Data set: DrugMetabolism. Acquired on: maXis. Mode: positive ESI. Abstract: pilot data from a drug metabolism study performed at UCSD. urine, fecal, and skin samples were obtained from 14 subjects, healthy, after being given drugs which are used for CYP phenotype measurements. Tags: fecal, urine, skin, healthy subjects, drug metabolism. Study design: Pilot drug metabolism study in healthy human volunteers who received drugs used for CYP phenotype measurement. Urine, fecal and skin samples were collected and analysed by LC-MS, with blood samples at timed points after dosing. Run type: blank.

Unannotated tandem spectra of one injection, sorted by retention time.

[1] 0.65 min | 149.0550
84.9590/54 105.0336/43 107.9722/53 120.9895/62 122.0186/47 125.0018/45 132.0082/45 149.0574/999

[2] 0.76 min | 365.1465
158.9955/567 222.9861/810 233.9331/432 249.1085/594 279.0291/432 281.9862/594 285.9442/702 303.9481/918 304.9686/486 306.1385/999 313.0965/540 342.0720/594 357.2248/513

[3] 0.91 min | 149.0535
84.9549/697 105.0312/999 139.0267/697

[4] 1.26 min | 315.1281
105.0293/120 149.0602/999 150.0600/168 187.1071/56 212.9326/62 213.0078/77 214.9943/47 242.8924/45 244.9840/43 268.0799/84 273.9629/34

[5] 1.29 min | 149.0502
84.9543/612 105.0275/999 117.0087/489 127.0331/693 145.0405/550

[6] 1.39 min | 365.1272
175.1330/500 243.1074/500 244.9739/649 254.9210/999 278.9400/549 297.9141/675 325.1000/400 340.9305/400 347.0295/450

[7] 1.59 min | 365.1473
107.0652/925 187.1085/851 243.1023/740 267.1541/740 282.9459/999 296.9258/925 317.1590/629 362.9612/666 363.1839/777

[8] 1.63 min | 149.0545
106.9902/59 132.9643/52 149.0575/999

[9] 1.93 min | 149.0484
105.0306/999 132.9215/258

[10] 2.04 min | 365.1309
151.0917/59 181.0160/86 234.0336/49 244.9884/52 278.9002/52 289.0603/55 303.0562/111 334.9075/77 347.3225/83 353.1890/86 365.1354/999

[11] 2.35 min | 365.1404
122.0265/58 182.9122/85 210.9548/76 260.8996/48 280.9284/94 292.9418/154 308.1700/67 309.0777/61 365.1357/999

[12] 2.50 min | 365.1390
190.0557/69 192.8500/93 206.9683/80 232.0049/48 250.8842/90 253.9588/53 256.9754/50 272.9727/74 276.9933/48 279.1028/80 282.8931/53 287.0862/80 303.9423/61 305.2480/66 307.1202/50 321.0117/53 347.0833/53 363.2066/61 365.1340/999

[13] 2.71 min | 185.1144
84.9567/94 121.0659/70 126.0885/84 144.9868/97 153.0535/87 159.9682/70 163.0048/60 163.1117/164 165.0505/137 169.9422/67 171.9775/74 179.9605/54 181.0188/127 181.1277/144 181.9502/97 182.1289/94 183.1324/57 185.1137/999

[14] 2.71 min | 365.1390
147.1104/70 180.9785/52 190.0599/52 210.9559/52 224.0546/58 227.1316/91 234.1401/85 243.1038/107 244.9473/49 251.1609/70 255.0058/58 279.0231/73 291.9771/73 302.9067/49 305.1858/58 322.2129/82 347.1660/73 360.9131/79 365.1362/999

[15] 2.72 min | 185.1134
75.0212/99 84.9595/74 97.0335/96 107.0498/49 107.0786/74 120.9736/84 131.9699/49 145.1044/53 153.0143/49 160.9772/49 163.0001/56 163.1144/275 181.0121/105 181.1173/68 181.9590/102 185.1151/999

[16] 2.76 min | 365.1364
136.9999/71 262.8937/80 262.9360/50 303.1214/106 315.9599/103 365.1366/999

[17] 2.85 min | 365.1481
219.0332/414 232.9412/512 242.9517/463 243.1007/439 245.0759/609 262.9612/390 292.8816/487 301.0359/585 304.8995/463 306.9565/512 312.9608/999 335.0915/390 336.9110/926 357.2305/414 362.6751/512 363.1786/999

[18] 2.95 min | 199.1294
74.9265/113 80.9436/157 105.0294/78 125.0223/85 128.0622/66 146.9588/88 174.9717/75 176.0187/103 176.0388/75 176.9779/144 177.0269/63 182.0988/122 199.1305/999

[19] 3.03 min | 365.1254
244.8185/586 264.8658/827 302.0053/999 328.9770/689

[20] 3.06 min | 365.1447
115.0726/571 186.0018/500 202.8415/523 223.0580/642 242.8937/666 243.0998/714 245.0341/523 247.0476/547 250.8742/500 252.8790/381 264.9424/500 272.9119/975 274.9063/809 278.9535/999 280.0846/619 285.8262/500 289.0486/476 289.1104/785 300.0229/571 324.9150/476 363.1562/404

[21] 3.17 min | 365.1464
184.9735/624 231.0334/475 243.0961/400 244.1010/550 262.8630/724 263.1842/400 268.8614/599 285.9164/450 289.0471/525 297.0196/450 300.8900/599 307.0182/999 309.9169/400 316.8987/674 341.0515/400 347.2898/825 363.2121/450

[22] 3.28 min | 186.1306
75.0213/38 77.0001/38 79.0163/56 93.0363/33 114.0566/52 141.0810/46 144.9864/75 145.0983/146 162.9990/92 163.0760/40 163.1141/999 163.9801/48 164.0976/58 165.0348/48 166.9926/44 167.0748/46 181.0094/33 181.0896/50 181.1255/515 181.9482/40 182.1298/40 186.1308/521

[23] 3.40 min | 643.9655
164.9102/666 177.0229/799 199.0512/766 272.0492/832 339.0039/566 453.0576/733 458.9505/633 484.7873/666 500.9794/733 515.9440/633 520.1000/799 520.4644/600 531.0270/633 541.0456/566 551.9846/566 552.9301/866 559.0474/966 559.4289/566 596.9689/899 614.9516/799 622.0331/999 630.7230/600

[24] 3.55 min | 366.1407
163.0779/244 192.0054/200 210.9734/200 218.9095/244 223.0698/222 232.9205/189 265.0741/244 296.8997/233 297.1092/233 305.0011/233 307.2005/411 349.9099/200 359.8837/255 363.1800/189 364.2349/255 366.1386/999

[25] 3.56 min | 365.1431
161.0184/787 244.8692/484 249.1311/727 249.8352/575 270.8952/999 279.0541/484 279.9200/606 280.9403/484 283.6912/938 300.9313/878 307.2185/636 324.9806/545 341.9196/787 363.2025/666

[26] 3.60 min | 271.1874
82.9379/64 101.0606/69 118.9988/66 170.9565/56 210.9715/98 212.9681/61 212.9932/53 215.0820/53 228.1122/42 229.1160/45 249.1092/64 249.9380/42 250.9392/61 252.0236/50 271.1884/999

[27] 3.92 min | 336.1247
80.9451/999 172.9823/631 181.0448/552 247.9634/578 250.9393/999 276.9014/578 277.9693/447 305.0424/447 309.9250/631 334.1648/447

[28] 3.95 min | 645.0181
329.0769/157 332.1938/151 333.0322/170 337.1098/188 354.8433/188 365.1406/119 401.0533/151 501.1033/138 516.0289/201 520.9955/107 523.8242/107 537.4185/119 562.5001/195 564.0920/138 564.9897/101 578.0159/101 587.0007/157 595.0368/157 598.0760/107 601.0289/101 628.6926/195 645.0141/999

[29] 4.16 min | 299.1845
109.0975/35 147.0626/55 186.9885/28 198.0280/25 228.9791/40 251.9434/29 283.2286/34 294.0057/28 297.1794/25 297.2389/40 299.1830/999

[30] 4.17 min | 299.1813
125.0927/78 206.9792/94 217.0880/87 253.1818/65 280.2283/74 294.9807/71 299.1818/999

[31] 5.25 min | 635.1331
199.1822/78 297.0840/72 308.2003/51 313.0868/69 327.3199/69 351.2754/72 367.7501/57 374.0806/48 374.9049/54 380.2412/48 380.3582/57 417.0162/66 531.3593/66 575.0688/54 593.7440/48 615.3090/48 615.9673/57 622.8592/60 633.1566/81 633.4764/86 635.1294/999

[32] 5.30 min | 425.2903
149.1287/47 185.1285/82 237.9750/74 247.2027/47 252.0925/53 289.9023/55 297.0946/79 310.8311/47 337.7469/47 340.9859/47 359.9916/50 365.1218/50 379.8013/60 385.2079/55 389.3665/87 407.3375/53 410.3051/42 423.1987/47 423.2301/45 423.3006/45 425.2901/999

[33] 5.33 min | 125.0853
102.9535/165 125.0857/999

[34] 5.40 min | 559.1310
191.0948/16 223.0642/30 225.0644/75 226.0446/34 355.0709/37 357.0832/22 358.0659/31 371.0996/32 372.1053/17 373.0974/45 373.1435/32 374.0921/42 375.1144/22 387.2579/20 391.8436/27 400.9922/18 401.1151/27 436.0561/19 454.2619/18 543.4129/28 557.3859/22 559.1298/999

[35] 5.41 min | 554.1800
223.0646/757 224.0677/134 225.0452/420 226.0417/118 227.0411/111 267.0050/89 281.0533/100 285.0090/365 286.0087/185 297.0842/140 299.0629/621 300.0619/122 355.0712/823 356.0624/220 357.0671/107 371.1022/999 372.0968/318 373.0935/349 374.1099/102 550.6303/118 550.6682/120 551.6333/147

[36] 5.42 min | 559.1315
223.0645/27 224.0661/21 225.0633/39 227.0412/16 228.0751/7 285.0108/9 299.0751/21 300.0631/15 301.0615/9 355.0762/20 356.0681/17 357.0676/28 358.0704/19 360.0244/8 361.0235/11 365.1370/11 371.1040/25 372.1037/18 373.0981/49 374.1055/28 375.0991/8 559.1326/999

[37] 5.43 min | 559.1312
209.1229/8 223.0601/18 224.0634/25 225.0569/33 287.0146/8 299.0693/30 301.0598/19 356.0689/11 357.0685/43 358.0530/19 358.0828/10 359.0267/9 359.0713/12 371.1102/37 372.1025/28 373.1023/70 374.0993/22 375.1043/9 506.7569/11 556.5162/10 556.7883/9 559.1321/999

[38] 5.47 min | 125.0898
115.9595/999 118.9738/397

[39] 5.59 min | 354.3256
79.0198/95 85.0940/105 95.0117/159 97.0266/99 118.0644/73 119.0417/64 131.0850/67 147.0813/194 153.0916/80 165.0967/73 196.0643/86 268.0422/95 271.2341/73 293.2713/80 295.2865/76 305.8687/73 308.9815/92 313.2938/194 328.8512/67 331.3002/999 332.3109/264 349.3172/118

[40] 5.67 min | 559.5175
133.9720/90 152.0838/101 189.0971/84 219.9339/78 241.0926/64 275.9069/61 337.1019/69 343.7717/64 352.9371/64 402.9667/55 405.7639/121 459.0380/52 479.3447/64 482.2713/69 490.9970/61 493.9818/52 538.4211/69 555.0129/72 557.4291/55 557.5180/61 557.8105/78 559.5218/999

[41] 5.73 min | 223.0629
142.9801/103 153.9776/160 155.9720/217 161.9612/137 177.9474/200 188.9648/171 191.9970/120 199.9922/97 200.9360/183 200.9717/434 205.1230/120 206.0566/97 208.0296/91 223.0632/999

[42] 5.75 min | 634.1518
82.9365/39 224.0619/54 257.0969/39 287.0054/42 297.0815/37 300.0850/70 301.0587/43 324.1612/40 332.9048/36 355.0548/34 356.0718/46 358.0658/62 358.1146/33 371.1018/76 373.1048/170 374.0951/74 375.0949/37 376.0555/34 533.6740/34 582.1331/36 622.4858/60 634.1527/999

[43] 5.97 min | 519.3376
164.9180/56 235.0064/56 235.0550/154 270.3135/51 291.1136/250 292.1181/66 340.0923/58 347.1769/544 348.1546/62 348.1833/156 361.3409/56 373.1793/47 403.2387/999 404.2411/214 459.3033/995 460.3069/293 461.3052/105 481.2813/227 516.0056/60 516.3920/83 516.9110/56 517.4569/62

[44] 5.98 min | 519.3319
176.1054/96 180.8710/134 252.8910/103 291.1070/258 305.9518/76 347.1769/999 348.1649/169 351.2187/100 381.2041/83 403.1782/145 403.2437/551 404.2207/86 428.8441/138 443.2539/76 459.2938/393 460.3111/341 461.2609/100 461.3132/93 481.2803/148 481.3259/100 490.8587/86 495.0565/79

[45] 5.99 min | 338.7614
117.9499/21 139.1111/28 163.1474/23 177.0423/24 209.8430/24 225.0154/21 259.8613/25 260.1109/21 262.0403/21 278.6899/27 314.2490/40 315.2445/71 315.2853/46 315.7384/42 316.2612/27 317.2335/25 324.2471/91 324.7455/40 324.7910/39 325.2452/79 337.1051/999

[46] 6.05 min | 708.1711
161.9847/36 223.0593/43 224.0672/45 225.0627/36 287.0052/44 297.0810/31 299.0728/30 301.0635/33 302.0621/44 355.0738/49 356.0814/44 357.0697/27 358.0627/29 361.0408/35 371.1101/31 372.1012/75 373.0973/66 431.0927/49 446.1183/43 447.1100/41 559.5215/29 708.1711/999

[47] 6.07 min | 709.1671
160.9691/29 204.1509/22 208.9124/22 224.0616/22 226.0351/28 286.0178/21 293.8883/21 338.1027/23 357.0568/30 375.2591/22 430.1019/28 448.1162/33 469.1609/30 639.8683/26 661.4698/21 702.6321/28 706.5337/24 707.0696/23 707.1702/999 709.1658/550

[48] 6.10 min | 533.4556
254.2526/24 281.2967/190 282.2801/999 283.2842/74 299.3080/541 310.3104/25 381.8039/23 533.4597/70

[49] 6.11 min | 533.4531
281.2963/305 282.2799/999 283.2839/28 299.3070/610 300.3066/35 489.8010/49 533.4544/263

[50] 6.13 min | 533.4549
254.2442/25 254.2625/22 281.2965/243 282.2806/999 283.2861/68 299.3057/556 327.3481/26 336.7980/27 381.8450/22 408.7954/27 443.7309/23 487.8120/52 489.8038/83 507.8188/33 533.4531/335

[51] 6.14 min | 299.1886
89.0504/412 111.0712/380 142.0918/301 171.9574/412 239.1435/254 251.9106/587 253.1728/999 256.2629/460 265.2781/460 279.2292/254 280.0695/349 283.1736/777 297.1694/587 297.2390/317

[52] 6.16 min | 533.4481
79.0503/36 214.1495/36 254.2455/63 281.2966/344 282.2807/999 283.2368/59 299.3074/599 326.8044/38 341.1524/45 381.8011/35 395.2362/40 415.8044/37 471.7928/37 474.9686/45 476.1447/42 487.8043/38 489.7983/75 490.8374/36 507.8128/62 517.0284/36 531.3887/83 533.4529/544

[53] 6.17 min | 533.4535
114.0641/55 115.9634/50 271.2723/48 281.2964/365 282.2786/999 283.2821/97 299.3043/492 318.7937/92 335.1896/37 379.7822/39 408.7878/69 426.8150/72 487.9100/42 489.8006/125 499.4893/55 500.7970/48 507.8130/48 517.1374/42 518.5276/45 531.3049/61 531.4354/58 533.4575/767

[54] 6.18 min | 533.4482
190.9199/86 281.2967/493 282.2794/999 289.2935/65 293.2024/78 299.3087/730 336.8222/106 346.9690/70 363.7831/101 398.9031/78 426.7818/63 426.8149/88 444.8008/63 462.0306/70 471.8125/91 487.7932/128 488.8380/70 489.8049/302 507.8388/68 507.8680/63 531.4432/103 533.4526/934

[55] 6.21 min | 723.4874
155.1008/39 157.0354/55 383.1443/67 391.1786/42 439.2018/58 484.2809/39 495.2787/86 496.2699/70 551.3309/235 552.3298/46 607.3917/244 608.3938/181 661.9552/45 662.4419/85 663.4537/999 664.4579/263 665.4431/85 685.2396/42 685.4406/312 686.4325/74 686.4818/82 704.5075/42

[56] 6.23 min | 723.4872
243.1143/22 383.1439/70 384.1527/25 439.2046/190 439.2461/22 495.2672/199 496.2765/157 551.3266/354 552.3340/95 600.8030/22 607.3863/527 608.3911/169 609.3616/22 609.4012/41 661.4396/30 663.4559/999 664.3935/23 664.4596/400 665.4618/71 666.4548/32 685.4362/356 686.4393/140

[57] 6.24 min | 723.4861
439.2042/71 495.2672/164 496.2713/71 551.3293/211 552.3322/80 553.3368/30 607.3917/327 608.3965/121 609.3931/39 663.4536/999 664.4557/487 665.4578/121 666.4512/25 685.4380/200 686.4427/64

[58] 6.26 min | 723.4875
327.0801/24 383.1407/58 439.2036/91 440.2052/23 495.2661/218 496.2725/80 551.3284/338 552.3323/115 553.3311/27 607.3921/422 608.3963/188 609.3995/35 663.4529/999 664.4579/470 665.4612/114 666.4684/24 685.4360/231 686.4397/87

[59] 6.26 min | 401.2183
116.9713/103 163.0838/206 211.0310/116 211.1143/103 251.0942/112 325.1498/141 326.0041/112 352.6768/999 352.8218/122 353.1794/495 353.6768/514 354.6795/170 357.2173/112 360.1883/125 367.3596/119 367.9937/151 377.0090/125 378.0101/106 387.0106/103 390.7053/247 399.2708/106 399.3030/289

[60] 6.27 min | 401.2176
115.9606/127 149.9817/37 163.0780/38 190.1673/49 222.0118/33 248.0715/33 262.0488/43 264.0381/41 280.0756/47 325.6552/45 352.6790/999 353.1792/477 353.6766/387 354.1844/131 354.6779/35 360.6948/40 361.1883/102 361.7012/41 368.0026/95 373.6926/42 389.7147/87 391.7034/87

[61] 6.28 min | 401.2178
133.9701/52 262.0503/47 324.6520/33 345.1618/58 347.1383/34 352.6797/999 353.1803/482 353.6780/330 354.1802/205 354.6788/87 360.1926/119 367.9980/42 373.2043/32 378.0075/55 380.6961/35 387.7088/47 389.7087/160 390.2232/82 390.7057/69 391.2079/48 397.7063/38 399.3066/48

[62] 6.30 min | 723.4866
383.1424/34 439.2044/64 440.2085/21 495.2671/167 496.2712/49 551.3292/255 552.3313/95 607.3920/372 608.3948/175 609.3994/33 663.4539/999 664.4582/489 665.4622/112 685.4370/121 686.4393/33

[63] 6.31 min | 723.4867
383.1417/37 439.2038/66 495.2664/174 496.2698/57 551.3293/264 552.3323/102 607.3916/382 608.3943/179 609.3997/36 663.4539/999 664.4573/468 665.4606/109 685.4356/103 686.4385/30
